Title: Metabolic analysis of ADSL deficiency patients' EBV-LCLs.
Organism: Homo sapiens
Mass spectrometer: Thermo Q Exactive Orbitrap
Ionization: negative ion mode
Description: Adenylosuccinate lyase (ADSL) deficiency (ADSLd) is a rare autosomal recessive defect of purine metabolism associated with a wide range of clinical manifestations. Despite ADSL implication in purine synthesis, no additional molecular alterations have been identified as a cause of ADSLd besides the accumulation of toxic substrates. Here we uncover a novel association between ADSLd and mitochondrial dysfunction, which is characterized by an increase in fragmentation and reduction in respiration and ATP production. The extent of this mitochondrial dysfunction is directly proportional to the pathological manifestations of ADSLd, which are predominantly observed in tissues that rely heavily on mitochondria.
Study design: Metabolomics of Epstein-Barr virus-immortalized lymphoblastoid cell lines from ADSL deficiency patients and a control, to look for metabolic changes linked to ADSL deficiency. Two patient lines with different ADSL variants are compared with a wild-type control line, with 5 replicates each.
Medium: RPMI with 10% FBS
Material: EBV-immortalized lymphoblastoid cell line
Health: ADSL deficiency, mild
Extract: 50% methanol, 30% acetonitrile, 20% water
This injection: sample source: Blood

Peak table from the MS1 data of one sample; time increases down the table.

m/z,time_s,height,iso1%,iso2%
124.122,762,1.1e5,-,-
187.098,762,1.1e5,-,-
102.020,762,1.1e5,-,-
119.035,762,1.0e5,-,-
294.906,762,1.0e5,-,-
130.096,762,8.9e4,-,-
460.028,762,8.5e4,-,-
136.040,762,7.5e4,-,-
183.103,762,7.0e4,-,-
103.040,764,2.3e5,-,-
149.009,764,7.9e4,-,-
98.967,765,4.4e5,-,-
75.009,765,2.5e5,-,-
227.202,765,1.2e5,-,-
176.929,765,1.2e5,-,-
99.056,765,1.1e5,-,-
141.019,765,8.2e4,-,-
137.024,765,7.8e4,-,-
170.977,765,7.6e4,-,-
471.078,766,3.8e5,17,-
186.046,766,2.0e5,-,-
728.796,766,2.0e5,-,-
151.040,766,1.4e5,-,-
122.025,766,1.1e5,-,-
826.773,766,9.0e4,-,-
750.778,766,9.0e4,-,-
332.891,766,8.3e4,-,-
177.940,766,6.9e4,-,-
176.961,766,6.2e4,-,-
630.819,767,2.9e5,-,-
259.022,767,2.2e5,-,-
78.957,767,1.2e5,-,-
99.009,767,1.2e5,-,-
239.129,767,9.9e4,-,-
219.184,767,9.6e4,-,-
205.160,767,8.7e4,-,-
668.817,767,8.4e4,-,-
680.789,767,8.1e4,-,-
218.933,767,7.3e4,-,-
103.004,767,7.2e4,-,-
201.976,767,6.9e4,-,-
357.000,767,6.5e4,-,-
569.054,767,6.3e4,-,-
532.842,769,3.1e5,-,-
74.991,769,1.1e5,-,-
82.030,769,1.0e5,-,-
128.072,769,5.6e4,-,-
99.020,769,5.0e4,-,-
149.097,770,1.2e5,-,-
207.103,770,1.0e5,-,-
199.098,770,9.4e4,-,-
125.025,770,8.6e4,-,-
111.045,770,6.4e4,-,-
241.218,770,6.3e4,-,-
112.999,770,6.2e4,-,-
108.046,770,6.1e4,-,-
275.089,771,1.4e5,-,-
113.061,771,1.2e5,-,-
158.082,771,1.1e5,-,-
338.067,771,9.5e4,-,-
280.983,771,6.6e4,-,-
414.887,771,6.0e4,-,-
184.958,772,3.0e5,-,-
93.018,772,1.1e5,-,-
118.918,772,9.1e4,-,-
309.507,772,7.8e4,-,-
125.061,772,7.3e4,-,-
156.949,772,6.1e4,-,-
500.973,774,2.0e5,-,-
185.155,774,1.5e5,-,-
93.009,774,1.4e5,-,-
196.929,774,1.1e5,-,-
198.992,774,9.6e4,-,-
742.070,774,9.5e4,-,-
303.084,774,8.8e4,-,-
92.026,774,7.4e4,-,-
631.801,774,7.4e4,-,-
183.078,774,6.4e4,-,-
323.029,774,6.4e4,-,-
194.900,775,3.5e5,-,-
216.981,775,2.7e5,-,-
134.061,775,1.7e5,-,-
554.824,775,1.5e5,-,-
652.801,775,1.4e5,-,-
150.971,775,1.3e5,-,-
679.807,775,7.2e4,-,-
158.046,775,5.2e4,-,-
73.030,776,4.5e5,-,-
98.956,776,4.1e5,-,-
178.884,776,4.0e5,-,-
434.865,776,2.6e5,-,-
199.007,776,1.8e5,-,-
282.963,776,1.4e5,-,-
135.082,776,1.3e5,-,-
144.067,776,9.2e4,-,-
168.050,776,6.2e4,-,-
691.780,776,6.2e4,-,-
145.014,776,4.8e4,-,-
480.983,777,1.3e5,-,-
171.031,777,7.0e4,-,-
140.986,777,7.0e4,-,-
108.022,777,6.7e4,-,-
215.002,777,5.5e4,-,-
87.020,777,5.3e4,-,-
114.056,779,4.1e5,-,-
127.077,779,1.7e5,-,-
96.957,779,1.3e5,-,-
294.872,779,1.1e5,-,-
119.035,779,8.1e4,-,-
249.171,779,7.8e4,-,-
167.058,779,7.8e4,-,-
141.056,779,7.6e4,-,-
298.963,780,3.3e5,7,-
152.117,780,6.8e4,-,-
164.083,780,5.7e4,-,-
152.986,780,5.2e4,-,-
305.069,781,4.3e5,24,-
611.146,781,4.0e5,25,-
220.976,781,7.9e4,-,-
111.045,781,6.5e4,-,-
155.035,781,5.7e4,-,-
221.031,781,5.4e4,-,-
172.992,781,5.1e4,-,-
148.041,781,5.0e4,-,-
200.174,781,5.0e4,-,-
252.169,781,4.8e4,-,-
284.268,782,1.1e5,-,-
387.045,782,7.1e4,-,-
674.783,782,6.8e4,-,-
271.057,782,5.7e4,-,-
182.997,782,4.9e4,-,-
114.056,784,4.7e5,-,-
603.967,784,3.0e5,16,-
289.068,784,1.9e5,-,-
202.982,784,1.3e5,-,-
198.899,784,1.2e5,-,-
137.036,784,8.8e4,-,-
140.966,784,7.4e4,-,-
179.884,784,6.8e4,-,-
109.030,784,5.8e4,-,-
112.052,784,5.7e4,-,-
80.965,785,3.2e5,-,-
625.949,785,1.6e5,-,-
88.049,785,8.9e4,-,-
82.030,785,8.9e4,-,-
113.036,785,7.3e4,-,-
169.066,785,6.5e4,-,-
641.914,785,6.0e4,-,-
163.025,785,5.8e4,-,-
144.030,785,5.4e4,-,-
197.093,785,5.1e4,-,-
263.476,786,4.4e5,-,-
252.491,786,8.7e4,-,-
207.103,786,7.9e4,-,-
94.993,786,7.6e4,-,-
264.161,786,5.7e4,-,-
139.007,786,5.0e4,-,-
129.092,787,6.6e5,-,-
527.956,787,6.5e5,25,18
170.997,787,6.1e5,-,-
744.086,787,3.9e5,29,-
201.990,787,2.2e5,-,-
427.026,787,9.8e4,-,-
144.067,787,8.8e4,-,-
723.925,787,8.6e4,-,-
139.023,787,8.6e4,-,-
180.067,787,7.3e4,-,-
354.839,787,6.4e4,-,-
123.009,787,5.8e4,-,-
312.464,787,4.8e4,-,-
219.164,789,1.1e5,-,-
96.981,789,9.5e4,-,-
543.936,789,7.7e4,-,-
198.023,789,7.4e4,-,-
196.976,789,7.1e4,-,-
549.939,789,6.5e4,-,-
380.016,789,6.0e4,-,-
588.076,790,2.0e5,-,-
263.977,790,1.3e5,-,-
293.534,790,7.2e4,-,-
271.464,790,6.4e4,-,-
264.475,790,6.0e4,-,-
253.145,790,5.6e4,-,-
128.072,790,4.9e4,-,-
85.030,791,6.7e5,-,-
111.009,791,5.7e5,-,-
402.012,791,5.7e5,10,-
527.974,791,1.7e5,-,-
133.087,791,1.2e5,-,-
153.982,791,1.2e5,-,-
137.001,791,6.4e4,-,-
158.009,791,5.5e4,-,-
545.969,791,5.4e4,-,-
147.066,791,5.4e4,-,-
114.056,793,4.1e5,-,-
156.943,793,1.6e5,-,-
254.904,793,1.1e5,-,-
92.026,793,7.0e4,-,-
136.965,793,5.5e4,-,-
194.928,794,3.0e5,-,-
